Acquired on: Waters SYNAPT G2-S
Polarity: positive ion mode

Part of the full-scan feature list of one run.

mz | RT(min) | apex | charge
252.105 | 1.46 | 3.5e2 | -
589.318 | 1.46 | 4.4e2 | 1
577.306 | 1.46 | 3.1e2 | -
228.118 | 1.46 | 2.6e2 | -
283.172 | 1.46 | 3.2e2 | -
315.135 | 1.46 | 3.2e2 | -
409.275 | 1.47 | 3.8e2 | -
187.143 | 1.47 | 3.0e2 | -
189.054 | 1.47 | 2.6e2 | -
359.213 | 1.47 | 4.1e2 | -
296.088 | 1.47 | 3.3e2 | -
125.105 | 1.47 | 3.1e2 | -
298.105 | 1.48 | 3.8e2 | -
447.244 | 1.48 | 3.7e2 | -
279.093 | 1.48 | 3.0e2 | -
447.252 | 1.48 | 3.3e2 | -
315.131 | 1.49 | 3.2e2 | -
463.240 | 1.49 | 2.6e2 | -
421.230 | 1.49 | 4.0e2 | 1
189.056 | 1.49 | 3.4e2 | -
446.263 | 1.49 | 2.8e2 | -
491.271 | 1.50 | 3.2e2 | -
333.143 | 1.51 | 3.3e2 | -
279.089 | 1.51 | 2.7e2 | -
291.130 | 1.59 | 2.8e2 | -
291.130 | 1.66 | 2.5e2 | -
291.134 | 1.67 | 3.0e2 | -
291.132 | 1.70 | 2.8e2 | -
230.047 | 1.76 | 2.6e2 | -
291.133 | 1.78 | 2.5e2 | -
291.133 | 1.80 | 3.1e2 | -
230.050 | 1.85 | 3.1e2 | -
171.147 | 1.89 | 2.8e2 | -
125.106 | 1.92 | 3.4e2 | -
291.132 | 1.97 | 2.6e2 | -
230.051 | 1.97 | 2.8e2 | -
263.052 | 1.97 | 2.6e2 | -
171.147 | 1.98 | 3.8e2 | -
230.047 | 2.06 | 2.6e2 | -
230.051 | 2.11 | 2.6e2 | -
